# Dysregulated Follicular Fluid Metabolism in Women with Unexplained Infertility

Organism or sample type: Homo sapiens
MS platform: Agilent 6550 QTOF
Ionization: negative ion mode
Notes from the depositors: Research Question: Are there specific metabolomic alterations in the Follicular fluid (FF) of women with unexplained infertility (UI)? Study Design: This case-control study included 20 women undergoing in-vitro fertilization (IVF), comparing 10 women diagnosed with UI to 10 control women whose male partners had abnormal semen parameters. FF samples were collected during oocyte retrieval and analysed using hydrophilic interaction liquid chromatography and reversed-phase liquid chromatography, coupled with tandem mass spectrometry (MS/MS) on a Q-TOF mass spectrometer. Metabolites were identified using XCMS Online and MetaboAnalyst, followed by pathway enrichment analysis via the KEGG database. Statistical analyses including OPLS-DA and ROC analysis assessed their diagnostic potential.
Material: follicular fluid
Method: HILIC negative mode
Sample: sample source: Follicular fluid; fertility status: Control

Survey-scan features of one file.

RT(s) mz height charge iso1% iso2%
371 905.0279 8.0e2 1 80 -
371 845.0205 7.7e2 - - -
371 919.0256 7.6e2 1 72 -
371 829.0236 7.6e2 - - -
371 891.0324 7.6e2 - - -
371 701.0225 7.4e2 - - -
371 747.0187 7.4e2 - - -
371 823.0207 7.3e2 - - -
371 844.0188 7.3e2 - - -
371 927.0352 7.2e2 - - -
371 769.0159 7.1e2 - - -
371 904.0377 7.0e2 - - -
371 824.0211 6.7e2 - - -
371 810.0279 6.6e2 - - -
371 687.0088 6.5e2 - - -
371 739.0162 6.4e2 - - -
371 985.0357 6.3e2 - - -
371 803.0392 6.1e2 - - -
371 825.0201 6.1e2 - - -
371 984.0381 6.0e2 - - -
371 794.0242 6.0e2 - - -
371 691.0077 5.9e2 - - -
371 777.0242 5.9e2 - - -
371 661.0027 5.8e2 - - -
371 876.0211 5.6e2 - - -
371 672.0150 4.9e2 - - -
374 275.0822 1.1e3 - - -
374 301.9412 8.4e2 - - -
374 957.0312 8.3e2 - - -
374 759.0240 8.3e2 - - -
374 931.0145 8.1e2 - - -
374 797.0218 8.1e2 - - -
374 833.0128 8.1e2 - - -
374 791.0222 8.0e2 - - -
374 973.0299 7.9e2 - - -
374 998.0389 7.4e2 - - -
374 822.0260 7.3e2 - - -
374 305.9114 7.0e2 - - -
374 637.0159 5.1e2 - - -
375 253.0247 1.2e3 - - -
375 113.0201 1.2e3 - - -
375 207.0416 1.1e3 - - -
375 909.0305 8.9e2 1 87 -
375 855.0217 8.5e2 1 72 -
375 843.0118 8.3e2 - - -
375 892.0249 8.2e2 - - -
375 238.9768 8.2e2 - - -
375 745.0240 8.1e2 - - -
375 969.0352 8.1e2 - - -
375 773.0168 8.0e2 - - -
375 885.0262 7.6e2 - - -
375 903.0233 7.5e2 - - -
375 165.0142 7.4e2 - - -
375 923.0280 7.4e2 - - -
375 835.0244 7.3e2 1 80 -
375 802.9966 7.3e2 - - -
375 161.0408 7.2e2 - - -
375 709.0224 7.1e2 - - -
375 951.0557 6.5e2 - - -
375 908.0291 6.4e2 - - -
375 129.0139 6.4e2 - - -
375 878.0367 6.4e2 - - -
375 866.0225 6.3e2 - - -
375 809.0147 6.3e2 - - -
375 864.0371 6.2e2 - - -
375 401.1083 5.1e2 - - -
375 734.0242 4.8e2 - - -
378 321.0581 1.2e3 - - -
378 219.0416 8.7e2 - - -
378 114.9998 8.7e2 - - -
378 831.0214 6.8e2 - - -
378 689.0122 6.8e2 - - -
378 121.0252 6.7e2 - - -
378 907.0293 6.6e2 - - -
378 174.0538 6.5e2 - - -
378 441.0908 6.2e2 - - -
378 925.0278 6.1e2 - - -
378 147.0231 5.9e2 - - -
380 331.1019 1.2e3 - - -
380 442.1910 8.3e2 - - -
380 265.0898 8.0e2 - - -
380 162.9998 6.9e2 - - -
380 293.1680 4.9e2 - - -
383 208.9070 1.5e3 - - -
383 398.1091 1.3e3 - - -
383 263.8820 1.1e3 - - -
383 319.0829 1.0e3 - - -
383 114.0524 9.9e2 - - -
383 402.1311 9.5e2 - - -
383 339.9144 7.8e2 - - -
383 245.0054 6.4e2 - - -
383 411.9276 6.2e2 - - -
383 473.1718 5.9e2 - - -
383 210.9042 5.4e2 - - -
383 289.0619 4.7e2 - - -
385 261.8856 1.4e3 - - -
385 318.9979 7.3e2 - - -
385 243.8753 7.0e2 - - -
385 413.9241 6.4e2 - - -
385 517.3049 4.8e2 - - -
386 154.8637 1.0e3 - - -
386 253.0171 9.9e2 - - -
386 175.8340 9.1e2 - - -
386 177.8382 8.3e2 - - -
386 405.1673 6.3e2 - - -
386 122.8898 5.0e2 - - -
388 157.8579 1.2e3 - - -
388 173.8373 8.5e2 - - -
388 169.8284 5.9e2 - - -
388 558.1909 4.7e2 - - -
390 203.8262 5.0e2 - - -
390 290.0579 4.9e2 - - -
390 100.9232 4.7e2 - - -
393 297.0200 7.6e2 - - -
393 488.2177 5.5e2 - - -
393 255.2263 5.3e2 - - -
395 179.8356 1.1e3 - - -
395 233.9970 7.7e2 - - -
395 405.1730 6.5e2 - - -
395 349.1828 6.4e2 - - -
395 420.2172 5.6e2 - - -
395 232.0575 5.1e2 - - -
395 157.9271 4.9e2 - - -
395 177.9024 4.8e2 - - -
396 390.1181 1.4e3 - - -
396 431.1646 8.7e2 - - -
396 545.2402 8.7e2 - - -
396 461.1568 8.6e2 - - -
396 502.1991 8.0e2 - - -
396 476.2021 7.8e2 - - -
396 181.8326 7.6e2 - - -
396 559.2561 6.2e2 - - -
396 275.0482 5.6e2 - - -
396 137.0235 5.2e2 - - -
399 459.1571 1.6e3 - - -
399 116.9239 1.6e3 - - -
399 203.7933 1.6e3 - - -
399 331.0966 1.3e3 - - -
399 474.2002 1.1e3 - - -
399 530.1946 1.0e3 - - -
399 109.0255 9.2e2 - - -
399 403.1620 7.6e2 - - -
399 400.1209 7.2e2 - - -
399 573.2394 6.4e2 - - -
399 491.2550 5.6e2 - - -
399 318.0862 5.6e2 - - -
399 546.2423 5.2e2 - - -
399 277.0442 5.0e2 - - -
401 146.0771 1.1e3 - - -
401 601.2307 6.1e2 - - -
401 547.2402 6.0e2 - - -
401 644.2722 5.7e2 - - -
401 430.1322 5.6e2 - - -
401 909.0240 5.3e2 - - -
401 433.1642 5.3e2 - - -
401 221.8971 4.7e2 - - -
403 599.5153 1.3e3 - - -
403 414.1355 5.3e2 - - -
403 601.5138 5.0e2 - - -
406 549.3151 4.7e2 - - -
407 319.0811 8.7e2 - - -
407 572.4877 8.2e2 - - -
407 635.0382 5.5e2 - - -
407 371.0953 5.4e2 - - -
407 134.0426 5.2e2 - - -
408 616.2808 7.1e2 - - -
408 198.9483 6.0e2 - - -
408 296.0734 5.1e2 - - -
410 390.1190 9.2e2 - - -
410 292.1302 8.9e2 - - -
410 471.1572 5.5e2 - - -
412 187.1023 9.9e2 - - -
412 130.0463 6.9e2 - - -
412 137.0271 5.6e2 - - -
414 331.0611 9.8e2 - - -
414 495.0595 6.4e2 - - -
417 348.0786 7.9e2 - - -
417 357.0801 5.9e2 - - -
417 290.0584 5.6e2 - - -
417 317.0209 5.0e2 - - -
417 245.8737 4.9e2 - - -
419 387.1036 1.2e3 - - -
419 238.0445 5.5e2 - - -
419 210.9693 5.1e2 - - -
419 343.1032 4.6e2 - - -
421 187.9358 1.6e3 - - -
421 359.0915 1.3e3 - - -
421 600.5195 5.3e2 - - -
421 197.0037 5.0e2 - - -
423 487.1536 1.1e3 1 35 -
423 331.0642 1.1e3 - - -
423 309.1655 8.5e2 - - -
423 157.9259 5.3e2 - - -
426 571.4854 1.7e3 - - -
426 340.1961 5.0e2 - - -
426 473.0647 4.7e2 - - -
428 278.1163 1.3e3 - - -
428 257.0614 1.1e3 - - -
428 333.0989 7.4e2 - - -
428 601.5132 5.3e2 - - -
428 349.0807 5.2e2 - - -
428 766.9971 4.8e2 - - -
428 263.0674 4.8e2 - - -
429 188.0872 8.7e2 - - -
429 137.0278 7.6e2 - - -
429 361.0913 6.9e2 - - -
429 489.1522 5.9e2 - - -
429 138.0157 5.3e2 - - -
429 457.1771 5.3e2 - - -
429 873.0311 4.6e2 - - -
432 597.2896 1.5e3 - - -
432 282.0334 1.3e3 - - -
432 275.0442 8.0e2 - - -
432 259.0143 7.2e2 - - -
432 827.1090 6.1e2 - - -
432 518.0542 5.6e2 - - -
432 147.0242 5.3e2 - - -
434 219.0442 1.1e3 - - -
434 254.0373 1.1e3 - - -
434 327.0121 8.2e2 - - -
434 515.0529 6.5e2 2 66 -
434 773.1391 4.7e2 - - -
440 174.0358 1.2e3 - - -
440 516.2119 1.0e3 - - -
440 801.1198 9.3e2 - - -
440 773.6025 6.0e2 - - -
440 235.0670 5.3e2 - - -
440 616.2539 5.3e2 - - -
440 154.8642 4.7e2 - - -
441 190.0093 1.5e3 - - -
441 457.1377 1.1e3 - - -
441 378.0100 9.8e2 - - -
441 305.0694 9.5e2 - - -
441 561.2141 8.6e2 - - -
441 267.0591 7.5e2 - - -
441 275.0796 5.8e2 - - -
441 555.1199 5.3e2 - - -
441 516.0425 4.8e2 - - -
443 513.1341 1.2e3 - - -
443 490.1747 6.7e2 - - -
443 801.6349 6.1e2 - - -
445 131.0413 1.3e3 - - -
445 519.2050 1.3e3 - - -
445 297.0335 1.1e3 - - -
445 533.2150 6.5e2 - - -
445 673.2783 6.2e2 - - -
445 989.0251 6.1e2 - - -
445 604.2539 5.4e2 - - -
445 207.0740 5.1e2 - - -
447 413.9241 5.7e2 - - -
447 419.0670 5.0e2 - - -
451 255.2260 7.2e2 - - -
451 198.8691 6.2e2 - - -
451 502.1951 6.1e2 - - -
451 530.2009 5.5e2 - - -
453 177.0355 1.0e3 - - -
453 195.0400 7.1e2 - - -
453 275.0441 6.4e2 - - -
453 473.1651 5.0e2 - - -
456 173.0968 8.7e2 - - -
456 402.1263 7.5e2 - - -
456 297.1439 6.6e2 - - -
456 165.0143 5.8e2 - - -
456 251.0285 5.5e2 - - -
456 357.0776 4.6e2 - - -
458 327.0141 7.1e2 - - -
458 177.8390 5.9e2 - - -
458 210.9676 5.4e2 - - -
458 177.9055 5.2e2 - - -
458 374.8961 5.0e2 - - -
458 149.9902 4.8e2 - - -
458 382.0924 4.6e2 - - -
461 359.0919 1.2e3 - - -
461 430.1274 7.0e2 - - -
461 414.1084 6.0e2 - - -
461 451.5677 5.8e2 - - -
461 600.5199 5.6e2 - - -
461 340.2010 5.3e2 - - -
461 457.1795 5.2e2 - - -
462 114.9988 5.9e2 - - -
462 423.0818 5.7e2 - - -
462 433.0632 5.1e2 - - -
462 224.8325 5.1e2 - - -
463 389.1061 1.0e3 - - -
463 441.0913 7.6e2 - - -
463 379.0763 6.1e2 - - -
464 118.0260 7.9e2 - - -
464 649.0559 7.7e2 - - -
464 233.9983 5.9e2 - - -
464 391.0877 5.5e2 - - -
464 245.0039 5.0e2 - - -
466 618.0634 1.1e3 - - -
466 435.0701 4.6e2 - - -
466 356.9819 4.6e2 - - -
468 599.5153 1.3e3 - - -
468 137.0255 7.6e2 - - -
468 217.0224 6.3e2 - - -
468 450.0598 5.8e2 - - -
471 402.1319 7.9e2 - - -
472 221.8957 4.9e2 - - -
472 283.2575 4.8e2 - - -
473 331.1001 1.1e3 - - -
473 489.1506 5.9e2 - - -
473 414.1364 5.7e2 - - -
474 307.1062 7.7e2 - - -
474 601.3105 6.7e2 - - -
474 333.1021 5.2e2 - - -
474 634.0618 5.1e2 - - -
474 118.8957 4.9e2 - - -
475 327.0125 7.9e2 - - -
475 354.1315 6.0e2 - - -
477 571.4849 1.4e3 1 48 -
477 275.0473 9.6e2 - - -
477 539.1280 9.3e2 - - -
477 304.0534 7.3e2 - - -
477 259.9148 5.1e2 - - -
477 841.1265 4.8e2 - - -
479 412.1062 6.7e2 - - -
479 177.8409 4.7e2 - - -
482 191.0472 7.1e2 - - -
482 461.1565 5.3e2 - - -
483 261.0490 6.1e2 - - -
483 334.1345 4.7e2 - - -
484 374.0804 7.9e2 - - -
484 773.1381 4.9e2 - - -
485 174.0390 1.1e3 - - -
485 617.0527 9.3e2 - - -
485 138.8561 5.1e2 - - -
485 450.0646 5.0e2 - - -
485 220.0594 4.9e2 - - -
486 208.9284 6.9e2 - - -
486 495.5570 5.0e2 - - -
488 257.0627 1.2e3 - - -
488 421.0874 6.0e2 - - -
490 119.0125 7.0e2 - - -
490 485.1734 5.1e2 - - -
493 196.8712 1.2e3 - - -
493 186.0716 8.0e2 - - -
493 177.8381 5.6e2 - - -
493 238.0446 5.3e2 - - -
493 180.8548 4.7e2 - - -
494 198.9492 6.4e2 - - -
494 198.8684 6.1e2 - - -
494 365.2364 5.6e2 - - -
495 635.0451 1.0e3 - - -
495 573.4837 5.9e2 - - -
495 189.0172 5.8e2 - - -
495 510.0550 5.5e2 - - -
496 254.0377 1.0e3 - - -
496 260.8094 8.8e2 - - -
496 216.0909 7.5e2 - - -
496 171.0105 6.6e2 - - -
496 431.1125 5.8e2 - - -
496 295.0253 5.6e2 - - -
496 515.0458 5.2e2 - - -
496 397.2239 5.1e2 - - -
496 198.9467 4.9e2 - - -
496 210.9049 4.7e2 - - -
497 181.0333 1.6e3 - - -
497 201.8282 1.2e3 - - -
497 225.8300 5.0e2 - - -
497 270.0331 4.8e2 - - -
497 301.9418 4.8e2 - - -
499 177.0315 1.1e3 - - -
499 487.0536 1.0e3 - - -
499 342.0170 9.4e2 - - -
499 400.1221 8.3e2 - - -
499 402.1286 7.5e2 - - -
499 155.0588 7.2e2 - - -
499 251.0296 6.7e2 - - -
499 395.2647 6.5e2 - - -
501 414.1377 5.8e2 - - -
501 170.0126 5.6e2 - - -
504 253.0134 1.2e3 - - -
504 195.0451 9.6e2 - - -
504 371.0964 6.8e2 - - -
504 350.1141 5.7e2 - - -
504 296.0248 5.5e2 - - -
504 215.0019 4.7e2 - - -
504 354.1384 4.7e2 - - -
504 155.0409 4.6e2 - - -
505 195.0273 9.4e2 - - -
505 391.0856 5.2e2 - - -
505 525.0487 4.9e2 - - -
506 374.0783 8.2e2 - - -
506 203.8258 6.9e2 - - -
506 414.1058 6.5e2 - - -
506 419.0679 5.6e2 - - -
506 332.0610 5.3e2 - - -
506 474.1607 5.1e2 - - -
506 494.5596 4.9e2 - - -
507 359.0910 1.3e3 - - -
507 273.0266 6.3e2 - - -
507 361.0935 6.3e2 - - -
507 435.0769 5.6e2 - - -
507 177.9016 5.3e2 - - -
507 297.8613 4.8e2 - - -
508 509.5507 1.0e3 - - -
508 267.1025 8.0e2 - - -
508 356.9837 4.6e2 - - -
